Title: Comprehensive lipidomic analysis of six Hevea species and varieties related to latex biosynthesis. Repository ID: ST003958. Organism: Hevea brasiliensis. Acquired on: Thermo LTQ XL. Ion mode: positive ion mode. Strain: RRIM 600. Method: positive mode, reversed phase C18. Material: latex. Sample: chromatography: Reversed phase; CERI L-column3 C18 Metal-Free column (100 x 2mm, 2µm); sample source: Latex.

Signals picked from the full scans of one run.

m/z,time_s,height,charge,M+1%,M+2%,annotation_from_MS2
429.1,1214,7.8e3,-,-,-,
883.2,1214,7.0e3,-,-,-,
710.6,1217,1.2e4,-,-,-,
685.4,1221,1.8e4,-,-,-,
666.5,1221,8.6e3,-,-,-,
820.6,1221,7.8e3,-,-,-,
631.5,1230,1.8e4,1,46,-,
610.5,1230,1.5e4,-,-,-,
638.6,1230,8.7e3,-,-,-,
830.7,1230,6.2e3,-,-,-,
615.5,1234,6.9e4,1,35,-,
575.5,1234,2.6e4,1,46,-,
313.3,1234,2.4e4,-,-,-,
337.3,1238,7.4e4,1,23,-,
641.5,1242,1.4e5,1,45,10,
339.3,1242,6.6e4,1,24,-,
601.5,1242,6.5e4,1,37,8,
657.5,1242,4.5e4,1,41,-,
636.6,1242,4.0e4,1,47,-,
664.6,1242,3.2e4,-,-,-,
619.5,1242,1.2e4,1,53,-,
263.2,1242,8.2e3,-,-,-,
1259.6,1250,7.3e3,-,-,-,
565.6,1254,7.9e3,-,-,-,
866.7,1267,2.6e4,1,50,-,
844.7,1267,2.5e4,1,49,-,
682.6,1267,1.8e4,-,-,-,
928.8,1271,1.5e4,1,43,-,
900.7,1271,7.4e3,-,-,-,
299.1,1275,6.2e3,-,-,-,
341.1,1278,6.7e3,-,-,-,
756.6,1282,1.1e4,1,54,-,
784.7,1282,9.3e3,1,60,-,
551.5,1282,6.8e3,-,-,-,
617.5,1286,4.1e4,1,37,-,
313.3,1286,1.9e4,-,-,-,
633.5,1286,9.9e3,-,-,-,
612.6,1286,6.5e3,-,-,-,
577.5,1290,1.7e4,1,36,-,
848.7,1290,9.4e3,-,-,-,
339.3,1294,1.1e5,1,26,6,
656.6,1294,2.0e4,-,-,-,
419.4,1294,1.1e4,1,33,-,
475.4,1294,9.7e3,1,35,-,
858.7,1299,7.9e3,-,-,-,
643.5,1303,1.5e5,1,44,11,
638.6,1303,4.1e4,1,51,-,
666.6,1303,3.6e4,1,41,-,
603.5,1307,7.1e4,1,43,-,
341.3,1307,6.2e4,1,22,-,
659.5,1307,5.2e4,1,37,8,
337.3,1307,5.0e4,1,23,-,
591.4,1323,8.7e3,-,-,-,
670.6,1327,2.7e4,1,46,-,C41H83NO5 [M+H]+
778.7,1327,2.3e4,1,54,-,
791.2,1327,2.1e4,1,54,-,
673.6,1327,1.9e4,1,45,-,
750.6,1327,1.8e4,1,64,-,
926.8,1327,1.7e4,1,82,-,
881.7,1327,1.3e4,1,89,-,
859.6,1331,1.8e4,-,-,-,
854.7,1331,1.7e4,-,-,-,
692.6,1331,1.0e4,-,-,-,
894.7,1331,7.5e3,1,51,-,
902.7,1339,1.1e4,1,48,-,
880.7,1344,9.2e3,-,-,-,
570.4,1348,1.8e4,-,-,-,
812.7,1348,1.5e4,-,-,-,
889.7,1348,1.0e4,-,-,-,
784.7,1348,9.2e3,1,41,-,
832.7,1352,7.0e3,-,-,-,
645.5,1356,1.3e5,1,43,9,
341.3,1356,5.4e4,1,19,-,
339.3,1356,5.1e4,-,-,-,
661.5,1356,4.2e4,1,45,-,
640.6,1356,3.8e4,-,-,-,
668.6,1356,3.4e4,1,40,-,
970.8,1356,3.1e4,1,73,-,
942.7,1356,2.7e4,-,-,-,
947.7,1356,9.1e3,-,-,-,
808.2,1356,7.0e3,-,-,-,
684.6,1360,9.3e4,1,46,10,
605.5,1360,6.0e4,1,40,-,
706.6,1360,3.6e4,1,44,-,
859.6,1360,1.4e4,-,-,-,
854.7,1360,1.2e4,-,-,-,
996.8,1360,1.1e4,1,81,-,
968.8,1360,9.0e3,1,45,-,
654.6,1360,7.4e3,-,-,-,
666.6,1364,1.0e4,1,46,-,
835.6,1368,1.7e4,1,51,-,
830.7,1368,1.0e4,-,-,-,
861.7,1372,2.0e5,1,78,20,
671.6,1372,7.7e3,-,-,-,
856.7,1377,2.2e5,1,56,18,
884.7,1377,1.7e5,1,62,19,
877.6,1377,9.0e4,1,54,20,
397.4,1377,5.2e4,1,33,-,
727.5,1381,7.4e3,-,-,-,
882.7,1389,2.8e4,1,55,-,
